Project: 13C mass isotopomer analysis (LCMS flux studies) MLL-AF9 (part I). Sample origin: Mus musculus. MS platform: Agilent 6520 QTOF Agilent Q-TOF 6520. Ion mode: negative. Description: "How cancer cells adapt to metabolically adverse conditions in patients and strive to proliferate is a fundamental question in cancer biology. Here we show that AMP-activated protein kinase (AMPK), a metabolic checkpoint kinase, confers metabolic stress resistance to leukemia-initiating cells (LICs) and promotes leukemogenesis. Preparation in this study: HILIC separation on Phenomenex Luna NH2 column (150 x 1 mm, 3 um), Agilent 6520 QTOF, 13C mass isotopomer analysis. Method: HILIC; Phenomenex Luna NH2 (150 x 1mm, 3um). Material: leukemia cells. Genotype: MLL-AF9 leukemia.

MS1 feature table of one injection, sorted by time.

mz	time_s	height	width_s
752.549	343	1.8e3	41
744.522	344	1.4e3	20
697.503	345	1.4e3	46
758.546	346	1.5e3	41
804.550	347	3.1e3	58
466.152	347	1.7e3	19
368.245	347	1.4e3	23
345.094	348	1.9e3	8
703.535	348	1.2e3	46
803.557	349	3.1e3	57
821.540	349	2.2e3	33
691.518	349	1.3e3	54
660.558	350	3.5e3	72
271.099	350	2.4e3	23
289.056	351	1.7e3	12
701.510	351	1.5e3	44
517.148	351	1.5e3	121
217.022	351	1.4e3	5
743.511	352	4.5e3	54
695.500	352	2.6e3	52
661.546	352	2.5e3	27
235.108	354	1.6e3	23
647.470	354	1.5e3	51
845.554	355	4.8e3	75
548.463	355	1.6e3	15
642.591	355	1.5e3	156
862.624	355	1.4e3	9
669.610	356	2.0e3	199
515.281	356	1.3e3	21
465.161	357	4.3e3	22
846.649	358	1.7e3	29
560.464	359	2.5e3	49
847.547	360	2.1e3	57
846.599	360	1.8e3	8
841.575	361	4.1e3	55
345.096	362	1.5e3	11
636.211	363	4.2e3	388
702.541	363	1.8e3	36
762.564	364	5.8e3	15
717.510	364	3.2e3	8
820.546	364	2.6e3	32
820.543	365	3.2e3	9
733.545	365	3.1e3	49
826.549	365	2.7e3	52
558.464	367	5.7e3	53
717.519	367	2.7e3	41
784.541	367	1.6e3	66
825.478	367	1.4e3	15
827.564	368	1.5e3	17
515.279	369	1.4e3	17
824.486	370	2.4e3	23
242.175	370	1.9e3	32
305.049	371	3.0e3	6
637.207	372	4.7e3	374
255.230	372	4.4e3	7
707.524	373	1.8e3	35
771.522	373	1.5e3	85
683.590	374	3.1e3	130
670.614	374	2.6e3	184
590.484	374	2.4e3	76
261.058	374	1.3e3	10
688.570	374	1.3e3	9
744.532	376	1.3e3	8
796.532	377	2.2e3	19
345.099	377	1.6e3	12
407.169	378	1.6e3	15
866.587	379	2.2e3	65
867.186	379	1.5e3	81
515.150	380	2.6e3	205
289.058	380	1.7e3	37
796.540	381	2.5e3	5
660.569	382	2.8e3	9
622.495	382	2.6e3	48
190.053	382	2.5e3	33
208.066	382	2.1e3	17
559.471	382	1.7e3	9
589.479	382	1.2e3	72
598.493	383	1.6e3	46
868.188	383	1.4e3	69
846.606	384	1.6e3	34
389.309	384	1.3e3	8
345.095	385	1.6e3	13
847.642	385	1.3e3	24
192.065	386	4.0e3	36
467.169	386	1.3e3	12
277.118	387	2.5e3	33
765.549	387	2.4e3	24
611.490	387	1.4e3	45
128.034	388	2.9e3	58
743.537	389	3.5e3	62
588.475	389	3.1e3	76
306.051	389	2.0e3	46
227.199	389	1.4e3	117
1034.596	390	2.0e3	31
326.034	390	1.6e3	61
869.186	390	1.5e3	80
662.578	390	1.4e3	31
867.592	390	1.3e3	57
535.152	391	1.6e3	34
824.494	391	1.5e3	16
